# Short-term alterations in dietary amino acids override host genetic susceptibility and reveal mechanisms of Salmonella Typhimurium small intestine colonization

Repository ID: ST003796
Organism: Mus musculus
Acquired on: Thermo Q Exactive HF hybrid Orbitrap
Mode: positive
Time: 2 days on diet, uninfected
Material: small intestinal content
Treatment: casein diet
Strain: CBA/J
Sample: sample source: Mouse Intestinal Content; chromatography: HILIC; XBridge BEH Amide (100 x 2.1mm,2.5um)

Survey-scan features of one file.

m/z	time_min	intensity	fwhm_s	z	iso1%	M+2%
112.050	5.04	3.2e6	2	-	-	-
575.316	5.04	2.3e6	7	-	-	-
302.150	5.04	1.7e6	7	1	20	14
133.099	5.04	1.3e6	7	1	10	-
132.487	5.04	7.2e5	6	-	-	-
576.258	5.04	4.5e5	4	-	-	-
663.388	5.04	1.9e6	6	1	33	7
554.338	5.04	1.7e6	9	1	18	-
303.131	5.04	7.5e5	5	1	17	-
685.370	5.04	6.1e5	5	-	-	-
310.174	5.04	4.7e5	6	-	-	-
271.109	5.05	7.6e5	4	-	-	-
288.192	5.05	2.2e6	5	1	16	-
794.483	5.05	8.3e5	5	-	-	-
488.308	5.05	6.7e5	5	1	26	-
549.320	5.06	2.3e6	7	1	34	-
266.075	5.06	1.4e6	5	-	-	-
506.225	5.06	9.4e5	5	1	24	-
176.092	5.06	9.0e5	6	-	-	-
403.255	5.06	7.8e5	15	1	20	-
576.320	5.06	6.2e5	7	-	-	-
532.294	5.07	5.3e5	10	-	-	-
366.202	5.08	1.1e6	6	1	21	-
336.192	5.08	4.1e5	4	-	-	-
560.311	5.08	6.8e5	7	-	-	-
312.192	5.08	8.6e5	8	1	20	-
654.835	5.08	5.1e5	4	-	-	-
487.178	5.10	2.6e6	4	1	21	4
391.201	5.10	6.4e5	5	-	-	-
472.240	5.10	6.3e5	4	1	23	-
600.291	5.11	1.0e6	18	-	-	-
255.159	5.13	9.3e5	7	-	-	-
74.096	5.14	3.3e6	9	-	-	-
318.202	5.14	1.3e6	16	-	-	-
725.334	5.14	8.4e5	6	-	-	-
576.306	5.14	4.8e5	5	1	27	-
195.113	5.14	4.6e5	7	1	10	-
691.369	5.15	6.7e5	5	-	-	-
532.334	5.15	4.9e5	6	1	26	-
531.310	5.18	2.5e6	6	1	29	5
594.240	5.18	4.2e5	5	-	-	-
513.299	5.18	2.1e6	5	1	27	5
616.222	5.18	7.8e5	6	-	-	-
313.121	5.19	1.5e6	5	1	15	5
693.362	5.19	4.5e5	5	1	26	-
365.192	5.20	5.7e5	6	1	16	-
166.086	5.21	2.1e6	1	-	-	-
760.424	5.21	7.8e5	5	1	40	-
603.314	5.21	6.7e5	5	1	37	7
855.497	5.22	7.4e5	7	1	48	-
288.192	5.22	2.5e6	4	1	16	-
215.139	5.22	1.3e6	1	-	-	-
393.213	5.22	4.3e5	6	1	21	-
288.192	5.24	2.4e6	3	-	-	-
679.383	5.25	1.0e6	7	-	-	-
183.080	5.26	1.7e6	3	-	-	-
511.332	5.26	7.1e5	8	-	-	-
345.213	5.27	3.6e6	6	1	16	-
276.134	5.27	2.0e6	7	1	16	-
230.158	5.27	1.6e6	16	-	-	-
116.071	5.27	7.7e5	24	-	-	-
510.329	5.28	2.8e6	8	-	-	-
461.243	5.28	2.0e6	6	1	22	-
367.195	5.28	1.2e6	6	1	17	-
609.251	5.28	1.7e6	4	1	31	-
360.213	5.28	1.0e6	5	1	22	-
459.281	5.28	4.6e5	6	-	-	-
793.451	5.28	4.4e5	6	1	32	-
166.086	5.29	1.3e6	7	-	-	-
346.233	5.29	6.9e5	4	1	20	-
364.186	5.29	5.7e5	14	-	-	-
426.180	5.30	5.4e5	6	1	24	-
483.225	5.30	5.2e5	6	1	31	-
517.277	5.30	1.4e6	4	1	25	-
347.095	5.30	1.0e6	5	1	16	-
575.318	5.30	1.0e6	6	-	-	-
251.137	5.30	9.2e5	7	-	-	-
514.323	5.30	8.7e5	5	1	21	-
445.265	5.30	5.8e5	6	-	-	-
693.362	5.30	4.5e5	5	-	-	-
443.286	5.30	4.5e5	5	-	-	-
381.211	5.31	1.5e6	5	1	22	-
456.207	5.31	7.8e5	4	1	28	-
374.228	5.31	6.3e5	8	-	-	-
415.255	5.31	5.8e5	9	-	-	-
429.271	5.31	5.1e5	4	1	29	-
565.298	5.31	1.8e6	4	1	30	-
134.106	5.32	8.0e5	6	-	-	-
330.202	5.32	7.3e5	13	1	19	-
559.345	5.32	4.6e5	5	-	-	-
644.394	5.33	1.8e6	4	1	39	-
480.281	5.33	1.2e6	7	1	28	-
300.192	5.33	1.1e6	12	-	-	-
389.239	5.33	9.3e5	9	-	-	-
587.280	5.33	8.5e5	4	-	-	-
528.285	5.33	8.3e5	7	1	24	-
431.286	5.33	6.7e5	5	1	26	-
470.297	5.33	5.4e5	4	1	25	-
340.184	5.33	4.2e5	6	-	-	-
247.176	5.33	4.1e5	4	-	-	-
320.164	5.33	1.2e6	5	-	-	-
432.224	5.33	5.9e5	4	1	23	-
152.057	5.34	2.0e6	5	1	6	-
306.081	5.34	1.7e6	5	-	-	-
535.281	5.34	5.9e5	4	-	-	-
225.121	5.35	3.1e6	4	1	11	-
425.237	5.35	2.7e6	5	1	18	-
373.244	5.35	1.1e6	4	1	16	-
601.297	5.35	6.9e5	9	-	-	-
405.271	5.35	5.6e5	4	1	19	-
541.334	5.35	4.9e5	4	1	28	-
447.292	5.35	4.1e5	5	-	-	-
332.218	5.36	1.1e6	8	1	19	-
502.323	5.36	8.0e5	5	1	27	-
438.232	5.36	4.4e5	3	1	27	-
274.176	5.36	1.4e6	4	-	-	-
416.250	5.36	1.2e6	4	1	20	-
202.119	5.36	7.5e5	5	-	-	-
449.239	5.36	7.4e5	4	1	26	-
352.187	5.36	7.4e5	5	-	-	-
296.158	5.36	5.5e5	3	1	18	-
475.255	5.37	7.3e5	8	-	-	-
132.105	5.37	5.1e5	3	-	-	-
599.340	5.37	4.9e5	11	1	33	-
288.192	5.37	1.9e6	4	1	17	-
276.144	5.37	5.5e5	4	1	13	-
577.334	5.38	3.2e6	3	1	30	6
310.174	5.38	6.2e5	3	1	15	-
382.197	5.38	4.3e5	4	1	20	-
599.317	5.38	9.7e5	3	1	29	-
383.229	5.38	7.7e5	4	1	26	-
281.150	5.39	2.8e6	3	1	16	-
74.096	5.39	3.2e6	7	-	-	-
84.912	5.39	1.2e6	4	-	-	-
441.211	5.39	1.7e6	2	1	19	6
322.055	5.39	1.2e6	2	1	11	7
615.290	5.39	1.2e6	2	1	28	-
241.095	5.39	1.0e6	2	1	11	5
326.148	5.39	9.4e5	2	1	13	-
312.132	5.39	9.3e5	2	1	11	8
202.119	5.39	8.1e5	4	1	9	-
383.169	5.39	5.3e5	2	1	16	-
86.909	5.39	5.0e5	4	-	-	-
319.105	5.39	4.4e5	2	1	16	-
427.195	5.39	4.3e5	2	1	22	-
350.174	5.40	6.6e5	4	-	-	-
74.096	5.42	3.1e6	1	-	-	-
208.014	5.42	4.8e5	7	-	-	-
122.924	5.43	1.3e6	1	-	-	-
74.096	5.43	3.1e6	3	-	-	-
247.111	5.44	4.6e5	6	-	-	-
248.149	5.45	5.6e5	4	1	12	-
442.266	5.45	4.3e5	13	-	-	-
206.886	5.45	1.3e6	2	-	-	-
279.051	5.46	4.5e5	5	1	11	-
237.123	5.46	1.7e6	3	1	13	-
124.923	5.46	1.1e6	2	-	-	-
74.096	5.48	2.9e6	1	-	-	-
156.042	5.48	7.3e5	1	-	-	-
260.053	5.49	6.3e5	6	1	9	-
118.086	5.49	3.4e6	1	-	-	-
74.096	5.49	2.9e6	2	-	-	-
124.923	5.49	1.9e6	2	-	-	-
544.729	5.50	7.7e5	5	-	-	-
626.693	5.50	7.4e5	5	1	9	59
458.770	5.50	1.8e6	5	-	-	-
542.731	5.50	1.5e6	6	-	-	-
710.654	5.50	6.1e5	6	1	14	69
374.809	5.50	1.0e6	4	-	-	-
460.768	5.50	8.3e5	4	1	5	17
794.615	5.51	5.2e5	5	-	-	-
74.096	5.52	3.0e6	4	-	-	-
158.040	5.52	1.9e6	1	-	-	-
133.032	5.52	1.1e6	1	-	-	-
551.255	5.53	4.5e5	6	1	32	-
390.187	5.55	5.8e5	7	-	-	-
309.931	5.55	8.5e5	3	1	8	19
157.046	5.56	3.3e6	4	1	2	8
513.299	5.56	3.3e6	7	1	28	4
393.893	5.56	8.4e5	3	1	8	31
352.187	5.56	4.3e5	6	-	-	-
590.186	5.56	4.2e5	4	1	29	-
203.139	5.57	2.0e6	5	-	-	-
496.938	5.57	4.4e5	3	-	-	-
482.238	5.57	7.5e5	8	1	23	-
411.260	5.58	1.2e6	13	-	-	-
552.230	5.58	1.0e6	5	1	27	-
412.977	5.58	7.8e5	3	-	-	-
118.412	5.58	6.9e5	6	-	-	-
102.055	5.58	6.4e5	4	-	-	-
104.053	5.59	2.6e6	1	1	6	-
117.762	5.59	7.4e5	5	3	21	-
119.083	5.60	1.2e6	6	-	-	-
235.165	5.60	1.7e6	4	1	13	-
635.340	5.60	8.2e5	9	-	-	-
140.068	5.60	7.4e5	4	-	-	-
104.053	5.61	2.6e6	3	-	-	-
120.093	5.61	4.2e5	5	-	-	-
209.996	5.61	4.5e5	4	-	-	-
389.239	5.63	1.3e6	8	-	-	-
106.086	5.64	8.0e5	3	-	-	-
616.328	5.64	4.6e5	4	-	-	-
74.096	5.64	3.3e6	8	-	-	-
312.132	5.64	1.9e6	3	1	16	8
271.105	5.64	1.7e6	3	1	12	8
324.132	5.64	1.6e6	2	1	13	9
298.116	5.65	1.8e6	2	1	10	9
382.245	5.65	1.4e6	5	1	21	-
449.216	5.65	1.1e6	7	1	19	-
427.195	5.65	9.8e5	4	1	20	-
342.143	5.65	1.2e6	2	1	16	7
267.134	5.65	1.1e6	5	-	-	-
524.248	5.65	5.3e5	2	1	23	-
260.161	5.66	1.1e6	8	-	-	-
370.174	5.66	4.9e5	3	1	20	-
673.296	5.66	4.5e5	9	-	-	-
441.211	5.67	7.4e5	3	1	19	9
262.119	5.67	6.6e5	4	1	15	-
486.292	5.67	9.0e5	6	1	27	-
326.207	5.67	8.5e5	17	1	19	-
634.212	5.67	6.4e5	5	1	28	-
376.187	5.67	5.4e5	6	-	-	-
332.218	5.68	1.2e6	4	1	18	-
318.148	5.68	4.2e5	5	-	-	-
304.187	5.68	2.1e6	4	-	-	-
360.213	5.68	1.3e6	6	-	-	-
597.350	5.68	7.1e5	7	2	72	-
223.108	5.69	2.4e6	4	1	12	-
444.282	5.69	8.8e5	11	-	-	-
383.229	5.69	6.0e5	5	-	-	-
300.192	5.69	5.8e5	7	1	20	-
359.229	5.69	5.8e5	7	-	-	-
401.239	5.69	4.8e5	5	-	-	-
403.255	5.70	2.0e6	4	1	19	-
286.176	5.70	1.9e6	12	-	-	-
132.102	5.70	1.7e6	8	-	-	-
346.197	5.70	1.4e6	5	1	16	-
657.308	5.70	1.0e6	3	1	31	7
431.250	5.70	9.2e5	7	-	-	-
345.213	5.70	8.7e5	4	-	-	-
443.261	5.70	4.2e5	3	1	18	-
184.064	5.70	8.0e5	4	-	-	-
331.198	5.70	4.2e5	4	-	-	-
274.176	5.71	1.6e6	9	1	15	-
318.202	5.71	1.2e6	4	1	17	-
102.091	5.71	8.0e5	4	-	-	-
558.187	5.71	6.3e5	3	1	22	-
351.176	5.71	6.0e5	4	-	-	-
544.312	5.71	5.5e5	5	-	-	-
120.081	5.71	5.4e5	6	-	-	-
371.229	5.71	5.3e5	4	-	-	-
498.288	5.71	1.1e6	6	1	31	-
358.197	5.71	8.8e5	5	-	-	-
630.308	5.71	8.3e5	4	2	53	-
378.169	5.71	7.3e5	5	-	-	-
480.278	5.71	4.5e5	6	1	35	-
162.076	5.72	3.2e6	5	1	10	-
533.326	5.72	1.6e6	7	1	28	10
497.134	5.72	1.3e6	4	1	23	-
462.267	5.72	4.4e5	6	1	37	-
423.197	5.72	4.7e5	4	-	-	-
356.145	5.72	4.1e5	4	1	18	-
215.139	5.73	3.4e6	7	1	14	-
143.118	5.73	6.2e5	5	-	-	-
266.135	5.73	5.2e5	3	-	-	-
221.095	5.73	3.1e6	4	1	10	-
578.230	5.73	3.1e6	3	1	26	5
312.192	5.73	1.9e6	5	-	-	-
871.367	5.73	1.4e6	4	1	38	-
473.224	5.73	1.2e6	4	1	21	-
130.050	5.73	9.5e5	6	-	-	-
519.230	5.73	6.6e5	4	-	-	-
243.134	5.74	2.6e6	4	1	12	-
272.160	5.74	1.4e6	4	-	-	-
316.187	5.74	1.3e6	6	1	18	-
408.143	5.74	1.0e6	5	1	17	-
104.071	5.74	9.8e5	4	-	-	-
170.603	5.74	9.5e5	4	-	-	-
276.108	5.74	7.9e5	4	-	-	-
854.341	5.74	5.6e5	4	1	39	-
479.181	5.74	4.6e5	4	-	-	-
260.090	5.74	4.2e5	4	-	-	-
171.738	5.74	9.6e5	4	-	-	-
84.045	5.74	9.2e5	5	-	-	-
294.118	5.74	8.8e5	3	-	-	-
205.082	5.74	7.1e5	4	-	-	-
111.148	5.74	6.5e5	4	-	-	-
705.293	5.74	6.1e5	4	-	-	-
362.156	5.74	4.5e5	4	-	-	-
271.140	5.75	5.8e5	4	-	-	-
384.115	5.75	1.6e6	4	1	15	-
448.212	5.75	8.4e5	4	-	-	-
229.155	5.75	5.5e5	4	-	-	-
519.183	5.75	4.9e5	4	-	-	-
241.082	5.75	1.9e6	4	-	-	-
166.135	5.75	6.1e5	4	-	-	-
72.081	5.75	6.0e5	4	-	-	-
295.129	5.75	5.4e5	5	1	26	-
304.150	5.75	4.8e5	4	-	-	-
420.161	5.76	8.1e5	5	-	-	-
621.328	5.77	1.2e6	7	1	28	7
555.134	5.77	3.5e6	5	1	26	2
537.219	5.77	1.3e6	4	1	31	-
297.048	5.77	9.1e5	6	-	-	-
303.130	5.77	6.0e5	4	-	-	-
413.124	5.78	6.1e5	4	-	-	-
162.076	5.78	3.3e6	3	-	-	-
281.074	5.78	8.7e5	6	1	12	-
342.130	5.79	9.9e5	7	-	-	-
643.309	5.81	4.7e5	3	1	24	-
266.115	5.82	5.9e5	5	-	-	-
122.071	5.83	6.6e5	6	-	-	-
74.096	5.86	3.5e6	1	-	-	-
446.261	5.89	5.5e5	14	1	20	-
727.398	5.90	8.2e5	7	-	-	-
700.334	5.90	5.8e5	5	-	-	-
74.096	5.91	3.6e6	22	-	-	-
623.289	5.92	4.4e5	7	-	-	-
697.386	5.92	4.4e5	6	-	-	-
233.150	5.92	1.7e6	12	-	-	-
189.123	5.92	1.6e6	2	-	-	-
486.292	5.93	1.1e6	7	1	21	-
508.274	5.94	6.5e5	7	1	21	-
165.055	5.95	2.6e6	1	-	-	-
136.076	5.95	3.1e6	1	-	-	-
189.123	5.97	3.5e6	4	-	-	-
730.411	5.97	2.4e6	13	1	36	8
119.049	5.97	1.3e6	2	-	-	-
746.385	5.97	8.9e5	14	-	-	-
688.387	5.97	1.3e6	7	-	-	-
308.158	5.97	4.6e5	8	-	-	-
223.108	5.98	1.9e6	6	1	12	-
211.105	5.98	8.2e5	5	1	11	-
535.285	5.98	6.3e5	7	1	24	-
80.131	5.99	1.5e6	2	-	-	-
710.369	5.99	6.4e5	6	-	-	-
689.391	5.99	4.5e5	7	1	25	-
166.058	5.99	1.6e6	2	-	-	-
226.045	5.99	6.3e5	6	-	-	-
245.090	5.99	5.5e5	4	-	-	-
298.116	5.99	4.1e5	6	-	-	-
312.192	6.00	1.0e6	12	1	19	-
182.076	6.00	6.6e5	3	-	-	-
401.239	6.00	5.1e5	10	-	-	-
710.435	6.00	4.2e5	12	-	-	-
204.063	6.01	1.7e6	4	-	-	-
709.432	6.01	2.3e6	11	-	-	-
282.120	6.01	1.9e6	5	1	12	-
512.269	6.01	9.2e5	6	1	24	-
494.237	6.01	7.3e5	9	1	27	-
119.049	6.02	3.3e6	3	-	-	-
230.125	6.02	5.2e5	5	-	-	-
220.037	6.02	4.8e5	4	-	-	-
189.124	6.02	2.6e6	2	-	-	-
95.049	6.02	1.4e6	4	1	7	-
121.065	6.02	5.6e5	6	-	-	-
183.079	6.03	4.7e5	6	-	-	-
363.155	6.03	6.7e5	4	1	25	-
147.044	6.03	3.5e6	5	1	9	-
91.055	6.03	2.1e6	6	-	-	-
490.287	6.03	1.1e6	7	1	25	-
403.255	6.04	1.1e6	6	1	19	-
1025.566	6.04	7.9e5	7	1	58	22
343.198	6.04	5.6e5	11	-	-	-
479.298	6.04	4.5e5	10	-	-	-
331.197	6.04	5.5e5	7	1	19	-
430.266	6.04	4.9e5	7	-	-	-
255.098	6.04	4.7e5	6	-	-	-
119.049	6.05	3.2e6	3	-	-	-
95.049	6.05	1.3e6	2	-	-	-
513.303	6.05	7.6e5	8	-	-	-
363.170	6.05	6.7e5	7	1	15	-
306.145	6.05	5.1e5	5	-	-	-
124.047	6.05	4.8e5	6	-	-	-
881.407	6.05	4.8e5	4	-	-	-
416.250	6.05	4.8e5	8	1	20	-
654.382	6.05	4.4e5	14	-	-	-
473.204	6.05	4.2e5	9	1	19	-
710.408	6.05	9.8e5	8	-	-	-
451.222	6.05	7.5e5	7	1	27	21
330.202	6.06	8.6e5	10	1	17	-
859.425	6.06	7.7e5	4	1	43	13
80.131	6.06	3.5e6	7	1	5	-
404.193	6.06	1.2e6	5	-	-	-
318.202	6.06	7.3e5	4	-	-	-
189.123	6.07	3.7e6	5	1	10	-
260.161	6.07	2.4e6	7	-	-	-
518.153	6.07	2.1e6	4	1	21	-
221.095	6.07	1.2e6	4	1	10	-
345.213	6.07	8.9e5	4	1	17	-
304.187	6.07	8.1e5	14	1	16	-
866.498	6.07	5.1e5	5	1	37	-
357.213	6.07	5.6e5	8	-	-	-
127.140	6.07	5.4e5	7	-	-	-
487.287	6.07	5.2e5	6	1	26	-
337.079	6.08	2.9e6	5	1	13	-
316.187	6.08	2.3e6	7	1	15	-
795.430	6.08	1.0e6	4	1	44	-
434.207	6.08	9.7e5	7	-	-	-
267.134	6.08	6.1e5	6	1	19	-
